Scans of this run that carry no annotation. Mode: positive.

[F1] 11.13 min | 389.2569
MZ: [389.2512, 387.2306, 387.1992, 387.2687, 237.1111, 331.2693, 178.9855, 241.0039, 317.1635, 223.8804, 329.1768, 165.0821, 319.1825, 124.1207]
h: [100, 34, 19, 18, 16, 12, 11, 10, 9, 9, 9, 8, 8, 8]

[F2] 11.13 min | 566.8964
MZ: [226.9500, 158.9635, 565.3561, 564.3758, 563.3828, 565.3631, 564.6101, 563.4309, 284.2992, 193.0977, 254.2870, 123.0418, 281.2275, 90.9759]
h: [100, 42, 33, 31, 31, 24, 21, 16, 16, 14, 13, 12, 12, 12]

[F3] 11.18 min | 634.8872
MZ: [226.9509, 521.2269, 158.9633, 362.9279, 294.9435, 135.1129, 133.0655, 632.5198, 631.5684, 311.2997, 315.0482, 366.9077, 319.1466, 633.3369]
h: [100, 16, 15, 15, 14, 8, 8, 7, 7, 7, 7, 7, 7, 7]

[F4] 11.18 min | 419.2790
MZ: [419.2805, 417.2614, 417.3043, 375.2119, 249.1766, 359.2093, 417.3717, 376.1763, 293.1393, 319.1657, 349.2341, 359.2589, 377.3082, 171.0655]
h: [100, 29, 19, 19, 16, 15, 14, 13, 12, 12, 12, 11, 11, 11]

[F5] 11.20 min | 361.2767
MZ: [158.9623, 317.2076, 249.1825, 313.1949, 249.1040, 249.1466, 237.1077, 226.9528, 90.9784, 301.1469, 135.1180, 251.1185, 295.1397, 315.1705]
h: [100, 40, 31, 29, 27, 27, 27, 26, 25, 24, 23, 23, 23, 23]

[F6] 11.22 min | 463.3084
MZ: [461.2771, 193.0822, 403.2169, 461.3297, 351.1784, 242.2896, 403.2877, 263.1566, 235.1314, 295.1528, 254.9211, 377.2726, 235.1048, 373.2392]
h: [100, 72, 62, 57, 54, 52, 52, 51, 49, 48, 42, 40, 38, 37]

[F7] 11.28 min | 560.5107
MZ: [557.4856, 516.5076, 558.5582, 558.4813, 423.2233, 321.1336, 193.0827, 299.1185, 501.3185, 525.3384, 305.2389, 191.0217, 499.3081, 501.2784]
h: [100, 81, 76, 66, 56, 52, 50, 48, 45, 45, 44, 42, 42, 42]

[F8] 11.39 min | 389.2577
MZ: [387.2208, 277.1338, 239.8421, 188.9830, 216.0774, 196.1053, 331.1722, 105.9592, 331.2519, 365.1007, 360.7442, 167.2104, 333.1696, 357.1431]
h: [100, 40, 36, 34, 27, 25, 25, 24, 24, 24, 23, 22, 22, 22]

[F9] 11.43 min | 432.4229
MZ: [158.9623, 226.9553, 357.2348, 371.2224, 158.9162, 195.0640, 155.0658, 304.1815, 359.1710, 417.3285, 165.0913, 219.1051, 215.0532, 410.8282]
h: [100, 52, 33, 31, 26, 25, 24, 24, 24, 24, 24, 24, 22, 22]

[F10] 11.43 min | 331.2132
MZ: [331.2083, 123.0407, 155.1204, 147.1035, 288.9900, 137.1349, 265.1002, 181.9315, 329.1768, 287.2029, 125.0557, 229.1074, 189.1261, 125.1047]
h: [100, 20, 14, 14, 14, 12, 11, 10, 10, 10, 10, 10, 8, 8]

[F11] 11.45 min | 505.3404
MZ: [505.3346, 503.3141, 503.4003, 193.0867, 207.0963, 502.3991, 419.3150, 191.0669, 417.2901, 335.1785, 415.3992, 165.0843, 235.1334, 319.2271]
h: [100, 39, 34, 13, 12, 12, 11, 11, 11, 10, 10, 10, 10, 10]

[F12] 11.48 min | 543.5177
MZ: [543.5130, 541.4927, 541.2996, 193.0794, 181.0800, 541.4274, 541.3458, 325.1660, 541.3837, 541.7971, 355.2355, 171.8936, 319.1680, 265.1515]
h: [100, 13, 12, 10, 9, 9, 8, 7, 7, 7, 7, 7, 7, 6]

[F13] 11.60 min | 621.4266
MZ: [621.4184, 216.9247, 619.4914, 619.4049, 282.3170, 619.3302, 226.9539, 606.6550, 351.7278, 150.0687, 192.1442, 483.2786, 555.5139, 214.1147]
h: [100, 24, 23, 21, 17, 14, 14, 13, 12, 12, 11, 11, 11, 11]

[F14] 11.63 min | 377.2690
MZ: [375.2349, 375.2485, 319.1890, 377.2667, 233.1590, 195.1044, 263.1633, 275.1609, 123.0433, 289.2112, 235.1416, 273.1492, 359.2397, 217.0336]
h: [100, 75, 55, 55, 45, 41, 39, 39, 38, 37, 36, 36, 35, 35]

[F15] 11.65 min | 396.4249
MZ: [284.2975, 329.0916, 351.2498, 165.0900, 380.2294, 394.2165, 154.1606, 172.1687, 353.3867, 296.3318, 311.0439, 149.0560, 193.0860, 109.1011]
h: [100, 53, 51, 48, 45, 44, 43, 43, 41, 41, 41, 40, 40, 39]

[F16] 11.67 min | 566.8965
MZ: [226.9509, 158.9641, 563.3740, 564.3766, 227.9496, 284.2946, 564.6177, 291.1156, 565.3583, 255.0957, 159.9657, 464.5358, 523.5536, 204.0307]
h: [100, 41, 19, 15, 15, 13, 13, 12, 12, 11, 10, 8, 7, 7]

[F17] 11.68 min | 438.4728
MZ: [438.4671, 436.3116, 435.2547, 371.1684, 284.2944, 244.9281, 277.1468, 220.1111, 249.1104, 293.2044, 193.0883, 436.4463, 303.1918, 371.1015]
h: [100, 13, 9, 8, 8, 6, 6, 6, 6, 6, 6, 6, 6, 6]

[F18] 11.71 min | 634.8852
MZ: [226.9511, 158.9626, 362.9263, 632.4927, 631.4986, 632.5413, 567.3170, 503.2957, 325.1486, 545.3896, 633.3569, 631.8636, 633.3035, 157.1022]
h: [100, 34, 16, 14, 13, 12, 9, 9, 8, 8, 8, 8, 8, 8]

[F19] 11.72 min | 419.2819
MZ: [419.2758, 417.2583, 417.3008, 417.3313, 293.1347, 357.2083, 295.1737, 237.0431, 293.1665, 137.0568, 277.2060, 416.2353, 109.1028, 359.2500]
h: [100, 33, 31, 23, 15, 12, 11, 11, 11, 11, 11, 11, 11, 11]

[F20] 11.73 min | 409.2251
MZ: [407.2419, 123.0406, 293.1324, 389.2314, 250.1793, 407.1992, 195.0894, 121.0640, 210.7718, 300.3321, 251.1278, 118.9274, 279.1546, 125.1091]
h: [100, 90, 84, 79, 70, 70, 67, 65, 61, 61, 60, 57, 57, 55]

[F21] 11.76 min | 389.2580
MZ: [178.9839, 149.0187, 193.0868, 335.1762, 333.1654, 333.1937, 387.2368, 111.0068, 123.0404, 209.1074, 121.1053, 139.0383, 216.0894, 223.1088]
h: [100, 99, 95, 88, 77, 76, 70, 62, 62, 60, 58, 58, 58, 58]

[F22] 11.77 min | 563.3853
MZ: [226.9511, 158.9619, 561.3428, 284.2958, 561.4341, 560.4791, 560.4603, 530.3136, 347.1751, 434.2596, 416.4010, 446.3289, 497.1074, 140.9694]
h: [100, 62, 35, 34, 18, 16, 14, 13, 13, 13, 12, 12, 12, 12]

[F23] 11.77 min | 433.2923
MZ: [431.3468, 431.2505, 226.9481, 228.9647, 158.9621, 255.0948, 431.2907, 264.1304, 201.0812, 430.3779, 123.0454, 233.1192, 184.1724, 402.9943]
h: [100, 80, 38, 31, 29, 29, 29, 28, 28, 28, 27, 27, 26, 26]

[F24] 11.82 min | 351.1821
MZ: [349.1838, 179.1437, 123.0780, 138.1202, 123.1127, 263.1228, 335.1735, 135.1193, 293.1259, 294.1353, 167.9944, 233.2010, 281.1839, 136.0881]
h: [100, 83, 60, 58, 57, 56, 50, 49, 49, 49, 48, 48, 48, 44]

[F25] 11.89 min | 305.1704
MZ: [188.1472, 235.1377, 160.0999, 172.1104, 305.1672, 204.0302, 237.1042, 179.1074, 281.2066, 303.1426, 132.9210, 239.8489, 145.0897]
h: [100, 100, 91, 89, 89, 77, 72, 68, 68, 68, 64, 57, 34]

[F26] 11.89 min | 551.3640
MZ: [254.2846, 506.5704, 492.5464, 548.3503, 282.3134, 207.1035, 465.5229, 507.5628, 549.3401, 549.2679, 481.2565, 123.1223, 464.5148, 279.1428]
h: [100, 91, 89, 70, 57, 55, 52, 52, 48, 43, 39, 37, 37, 36]

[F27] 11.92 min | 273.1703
MZ: [273.1669, 254.1931, 271.1748, 121.0989, 114.0917, 271.1466, 270.1368, 90.9764, 99.0528, 158.9611, 222.1202, 159.1017, 203.1016, 201.8697]
h: [100, 29, 29, 29, 27, 25, 22, 21, 21, 18, 18, 16, 16, 15]

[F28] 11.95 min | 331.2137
MZ: [139.1162, 261.1069, 240.2657, 329.1997, 127.0760, 263.1338, 138.0922, 214.1314, 219.1259, 290.2672, 203.1446, 245.1119, 301.1401, 261.1391]
h: [100, 86, 85, 85, 78, 76, 75, 75, 71, 71, 69, 69, 68, 66]

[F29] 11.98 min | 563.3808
MZ: [226.9517, 563.3753, 158.9651, 561.3602, 561.4396, 561.3038, 251.1320, 319.2264, 459.3761, 501.3420, 560.5773, 240.9732, 323.2002, 497.3051]
h: [100, 78, 34, 34, 20, 19, 14, 13, 13, 12, 11, 10, 10, 10]

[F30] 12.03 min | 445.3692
MZ: [445.3670, 443.3437, 235.1308, 443.3062, 173.0220, 107.9728, 237.1659, 312.1531, 123.0413, 399.2339, 305.2016, 432.2516, 137.1116, 317.1700]
h: [100, 82, 61, 60, 53, 47, 43, 43, 42, 40, 39, 38, 37, 37]

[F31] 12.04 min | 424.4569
MZ: [424.4512, 172.1686, 200.2015, 228.2317, 173.1762, 296.3510, 155.1512, 337.7465, 171.1458, 299.8320, 96.1039, 363.2331, 291.1533, 359.1668]
h: [100, 74, 17, 10, 6, 5, 4, 4, 4, 4, 4, 4, 4, 3]

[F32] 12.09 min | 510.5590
MZ: [508.5801, 510.5631, 464.5176, 508.3299, 254.2835, 507.3336, 465.5269, 237.1101, 466.5302, 255.2853, 252.2722, 240.2709, 444.3159, 307.1426]
h: [100, 25, 23, 16, 12, 12, 10, 9, 8, 8, 8, 7, 7, 7]

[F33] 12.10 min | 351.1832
MZ: [107.0846, 293.1463, 349.1789, 351.1781, 291.1582, 273.1530, 179.1404, 202.0858, 179.0723, 242.1522, 305.1333, 243.0947, 184.9785, 205.0846]
h: [100, 89, 72, 72, 66, 59, 53, 53, 51, 51, 48, 47, 46, 44]

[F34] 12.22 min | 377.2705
MZ: [375.2451, 375.1919, 359.2587, 319.1968, 236.9367, 265.1862, 275.1562, 277.1463, 271.1464, 294.0712, 335.1378, 230.1933, 318.2192, 165.0515]
h: [100, 37, 26, 23, 20, 20, 19, 18, 18, 18, 18, 17, 17, 16]

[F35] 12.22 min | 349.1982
MZ: [347.1833, 235.1326, 347.2104, 164.1068, 114.1304, 208.9358, 121.0994, 223.0951, 172.0146, 123.0416, 291.2248, 292.1154, 293.1402, 127.0762]
h: [100, 93, 83, 71, 64, 64, 61, 60, 56, 55, 55, 55, 55, 52]

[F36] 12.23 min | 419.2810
MZ: [419.2750, 417.2944, 417.2582, 153.0579, 417.3735, 319.1252, 123.0884, 361.2380, 125.1118, 166.0939, 265.1562, 193.0841, 111.1128, 165.0874]
h: [100, 56, 33, 24, 22, 22, 21, 21, 20, 19, 19, 18, 17, 17]

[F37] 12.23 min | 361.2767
MZ: [158.9693, 361.2741, 313.2240, 235.1327, 275.1893, 359.1494, 175.0613, 217.0308, 123.0809, 237.1421, 134.1036, 305.1477, 321.2853, 90.9767]
h: [100, 98, 95, 93, 93, 93, 88, 84, 80, 80, 79, 77, 77, 75]

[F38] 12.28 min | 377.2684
MZ: [375.2394, 317.1742, 319.1545, 237.1046, 207.1029, 104.9918, 183.0608, 205.1293, 320.2007, 141.0241, 203.1036, 291.2002, 323.1421, 161.0913]
h: [100, 40, 30, 28, 24, 24, 22, 22, 21, 21, 21, 21, 21, 20]

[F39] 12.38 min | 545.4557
MZ: [545.4549, 543.4330, 226.9494, 543.5198, 543.4669, 542.5613, 542.4194, 543.2811, 291.1495, 277.1438, 275.1345, 343.2269, 543.3273, 223.1247]
h: [100, 70, 53, 46, 43, 34, 31, 31, 30, 30, 27, 27, 27, 26]

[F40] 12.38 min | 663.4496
MZ: [226.9484, 551.3298, 660.5710, 327.1788, 661.4691, 608.3953, 321.1780, 659.5831, 495.2610, 131.0761, 270.9791, 158.9683, 224.1020, 489.3874]
h: [100, 67, 65, 58, 58, 57, 53, 49, 48, 46, 44, 39, 39, 39]

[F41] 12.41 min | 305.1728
MZ: [256.1363, 147.1181, 159.1046, 210.1311, 218.1519, 289.1019, 113.0632, 132.9924, 303.1390, 131.0691, 256.0343, 290.1452, 303.1919, 249.1387]
h: [100, 85, 80, 76, 69, 69, 67, 65, 64, 62, 55, 51, 51, 47]

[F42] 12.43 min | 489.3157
MZ: [487.4105, 489.3116, 487.3716, 486.4990, 389.3433, 487.3198, 226.9457, 487.2766, 193.0812, 337.9993, 391.2471, 215.1224, 290.2260, 163.1083]
h: [100, 85, 53, 39, 35, 30, 27, 27, 26, 23, 19, 19, 18, 18]

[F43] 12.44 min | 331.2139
MZ: [273.1450, 266.2159, 290.9453, 143.9437, 219.0578, 202.9627, 329.1951, 329.2419, 135.0844, 133.0978, 193.0804, 143.0615, 182.8318, 240.2869]
h: [100, 82, 77, 74, 74, 59, 58, 58, 56, 55, 53, 51, 51, 50]

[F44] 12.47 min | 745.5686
MZ: [743.4378, 742.6656, 659.4628, 268.9644, 369.2292, 679.4791, 743.7057, 417.7643, 181.0890, 175.0267, 207.1356, 239.0550, 179.1026, 226.9531]
h: [100, 80, 76, 61, 58, 56, 54, 53, 52, 52, 50, 50, 49, 49]

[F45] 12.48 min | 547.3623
MZ: [545.3875, 547.3593, 545.4554, 508.5364, 488.3001, 544.4288, 545.3071, 335.2127, 459.3542, 153.0560, 164.0811, 268.2989, 544.3882, 279.1143]
h: [100, 58, 47, 38, 29, 29, 28, 24, 24, 24, 24, 23, 23, 23]

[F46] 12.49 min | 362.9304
MZ: [361.2711, 158.9637, 361.2286, 226.9524, 361.1596, 360.2284, 193.0870, 295.1929, 233.0706, 207.0554, 207.1470, 301.1771, 307.1905, 237.1110]
h: [100, 70, 36, 29, 17, 10, 10, 10, 10, 10, 9, 9, 9, 9]

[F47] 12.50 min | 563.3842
MZ: [226.9509, 563.3768, 561.3636, 561.3311, 158.9636, 284.2950, 561.3974, 285.2986, 349.1867, 377.1920, 403.3182, 305.1636, 335.2211, 535.6594]
h: [100, 78, 34, 28, 26, 18, 17, 14, 13, 11, 11, 10, 10, 10]

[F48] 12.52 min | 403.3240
MZ: [401.2329, 331.2050, 401.2973, 313.2135, 236.0087, 401.2570, 209.0761, 346.2381, 198.0870, 207.1347, 377.2106, 132.9876, 293.1323, 328.1810]
h: [100, 83, 82, 73, 72, 71, 64, 63, 60, 60, 59, 58, 58, 58]

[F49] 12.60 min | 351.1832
MZ: [349.1919, 235.0994, 150.0992, 293.1397, 213.1082, 285.0461, 289.1909, 233.1169, 223.0955, 165.0544, 124.0456, 293.1918, 177.0845, 331.1859]
h: [100, 70, 51, 50, 42, 42, 42, 39, 38, 36, 35, 35, 34, 34]

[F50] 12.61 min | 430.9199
MZ: [226.9514, 158.9639, 429.3286, 227.9616, 373.2236, 429.2670, 429.3692, 191.0636, 413.2648, 153.8811, 159.9758, 247.1538, 333.2089, 365.1866]
h: [100, 80, 26, 15, 13, 12, 11, 10, 10, 9, 9, 9, 9, 8]

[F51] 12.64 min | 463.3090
MZ: [461.2753, 461.3299, 443.3466, 319.2282, 193.0792, 403.3199, 349.1581, 134.9778, 279.1218, 401.2644, 185.9882, 169.0817, 195.0589, 364.2231]
h: [100, 71, 68, 51, 48, 40, 37, 35, 34, 34, 33, 32, 31, 31]

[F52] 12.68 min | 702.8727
MZ: [226.9514, 362.9235, 294.9359, 430.9109, 158.9666, 699.6240, 699.4499, 113.0628, 474.1695, 699.5479, 261.1386, 700.4584, 194.0872, 570.0304]
h: [100, 30, 17, 16, 12, 11, 7, 6, 6, 6, 6, 6, 6, 6]

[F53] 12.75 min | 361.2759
MZ: [158.9605, 359.1974, 359.2573, 227.0829, 291.2277, 304.1892, 345.1453, 84.9973, 162.1052, 249.1092, 150.0650, 191.0682, 303.1522, 90.9723]
h: [100, 58, 56, 39, 38, 38, 38, 37, 37, 37, 36, 35, 35, 34]

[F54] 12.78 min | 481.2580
MZ: [479.2951, 425.1752, 193.0796, 481.2539, 479.4013, 478.3281, 123.0524, 155.0731, 265.1680, 107.0131, 209.1105, 271.2010, 373.2241, 275.1730]
h: [100, 70, 53, 45, 43, 40, 34, 34, 33, 32, 32, 32, 32, 31]

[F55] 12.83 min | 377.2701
MZ: [375.2469, 173.0178, 319.1659, 375.2088, 377.2663, 121.0617, 205.0807, 233.1613, 303.1463, 286.9565, 305.2291, 205.1245, 123.0384, 251.1277]
h: [100, 76, 60, 58, 51, 43, 41, 41, 39, 38, 38, 37, 35, 35]

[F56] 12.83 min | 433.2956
MZ: [158.9627, 431.2600, 431.3492, 431.3041, 389.2380, 277.1386, 345.2741, 226.9490, 261.1870, 371.3003, 163.1053, 259.1196, 251.1211, 333.2374]
h: [100, 58, 51, 48, 35, 31, 22, 21, 20, 20, 20, 20, 19, 19]

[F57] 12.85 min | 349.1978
MZ: [347.2101, 291.2405, 166.0547, 193.0836, 205.1205, 209.8710, 295.1426, 103.0137, 205.0976, 251.1022, 279.1295, 111.1201, 165.0534, 234.1194]
h: [100, 55, 35, 31, 30, 28, 28, 27, 27, 27, 26, 25, 25, 25]

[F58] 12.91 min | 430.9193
MZ: [158.9637, 429.2566, 429.2963, 226.9517, 373.2980, 354.2096, 125.0225, 160.9627, 255.3151, 233.1526, 249.1136, 307.1416, 373.1942, 375.1836]
h: [100, 57, 55, 41, 27, 24, 20, 20, 19, 19, 19, 19, 19, 19]

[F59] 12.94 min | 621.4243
MZ: [621.4194, 619.4132, 509.5530, 226.9559, 282.3141, 492.5558, 297.3394, 508.5481, 323.1820, 619.3440, 411.1877, 296.3347, 283.1432, 123.0409]
h: [100, 76, 36, 35, 31, 31, 27, 25, 24, 21, 20, 20, 19, 18]

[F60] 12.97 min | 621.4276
MZ: [508.5453, 226.9556, 282.3125, 619.3901, 254.2892, 286.3098, 509.5564, 522.5864, 606.6615, 123.0393, 256.2656, 215.1256, 247.1821, 551.3343]
h: [100, 41, 40, 39, 35, 32, 31, 31, 28, 28, 28, 24, 23, 22]

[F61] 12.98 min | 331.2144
MZ: [329.1586, 196.8813, 119.0922, 223.1149, 109.1026, 179.1100, 329.1911, 272.0078, 313.2013, 123.0781, 293.1389, 305.2044, 240.2687, 270.1596]
h: [100, 92, 90, 88, 85, 85, 75, 73, 71, 67, 67, 67, 65, 65]

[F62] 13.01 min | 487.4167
MZ: [487.4114, 485.3971, 485.3587, 158.9629, 216.9210, 207.0946, 439.2674, 455.7801, 158.9859, 321.1999, 237.1130, 287.0873, 316.1631, 449.2093]
h: [100, 39, 22, 19, 17, 16, 15, 15, 15, 15, 14, 14, 14, 14]

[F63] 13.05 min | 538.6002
MZ: [538.5948, 536.6109, 282.3168, 520.5709, 158.9644, 286.3142, 254.2820, 492.5616, 283.3188, 535.3528, 536.3051, 536.3622, 270.3074, 408.8473]
h: [100, 63, 26, 16, 14, 13, 11, 11, 9, 9, 8, 8, 7, 6]

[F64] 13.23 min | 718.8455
MZ: [226.9501, 242.9286, 649.1967, 235.1777, 244.9286, 223.0856, 452.2658, 497.0998, 163.0728, 416.2477, 459.0081, 304.8798, 359.9862, 446.8936]
h: [100, 82, 43, 37, 37, 36, 36, 35, 34, 34, 34, 33, 33, 33]

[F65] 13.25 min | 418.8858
MZ: [282.9048, 368.9024, 417.3677, 350.8965, 380.8958, 300.9113, 111.9989, 370.8709, 359.8613, 417.2558, 231.1114, 220.9368, 233.1218, 214.9299]
h: [100, 55, 55, 53, 51, 44, 42, 41, 40, 38, 36, 36, 34, 34]

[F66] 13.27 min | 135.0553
MZ: [121.0867, 107.0687, 88.9077, 104.0486]
h: [100, 47, 38, 16]

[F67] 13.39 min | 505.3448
MZ: [505.3374, 476.2277, 66.9255, 387.8027, 303.8055, 291.2242, 404.8576, 258.0893, 427.3374, 375.9597, 217.1124, 290.2129, 370.8139, 408.2948]
h: [100, 43, 40, 39, 39, 35, 35, 34, 34, 33, 33, 33, 30, 30]

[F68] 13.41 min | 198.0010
MZ: [138.9596, 120.9546, 122.9547, 130.9461, 89.8996, 114.9502, 116.9778, 139.0334, 156.9756, 158.9589, 192.9804, 175.9837, 136.9177, 124.0673]
h: [100, 83, 54, 54, 49, 43, 43, 41, 41, 41, 41, 41, 38, 37]

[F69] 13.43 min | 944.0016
MZ: [943.9969, 868.0770, 885.7109, 846.5561, 351.2302, 877.6794, 828.0807, 809.7355, 890.5391, 465.2165, 804.6577, 363.7327]
h: [100, 50, 46, 42, 39, 33, 32, 31, 29, 26, 25, 5]

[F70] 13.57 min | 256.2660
MZ: [185.9272, 216.9336, 199.9910, 164.9821, 200.9283, 167.9150, 202.9460, 123.0739, 135.9395, 173.0808, 183.9101, 165.8991, 239.8678, 140.9178]
h: [100, 54, 51, 50, 49, 48, 48, 47, 47, 46, 45, 44, 44, 42]

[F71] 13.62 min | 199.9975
MZ: [174.9770, 120.9530, 158.9682, 116.9771, 138.9587, 114.9481, 120.9940, 139.9578, 176.9664, 128.9246, 140.9577, 150.9668, 167.0053, 120.9721]
h: [100, 88, 57, 43, 42, 40, 38, 38, 37, 36, 36, 36, 34, 33]

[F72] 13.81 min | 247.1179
MZ: [135.0533, 183.9315, 179.8995, 180.9475, 152.9539, 138.9776, 184.9641, 142.0161, 194.9510, 224.8995, 138.9611, 136.9507, 162.9330, 167.9169]
h: [100, 61, 50, 50, 49, 48, 48, 45, 45, 45, 42, 39, 39, 39]

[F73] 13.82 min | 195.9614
MZ: [138.9611, 164.9410, 156.9622, 168.9217, 116.9303, 139.9553, 92.0464, 120.9598, 106.9926, 118.9165, 122.9590, 134.9407, 169.0769, 175.9650]
h: [100, 73, 68, 48, 45, 44, 42, 41, 40, 40, 39, 39, 38, 38]

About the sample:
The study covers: Acropora, Porites
Acquired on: maXis
This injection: setting: Malden island; transect sample: A; method: maXis qTOF positive mode; extract: 70% methanol; material: coral or algae tissue disc
Project: Southern Line Islands Coral Interactions metabolome
Repository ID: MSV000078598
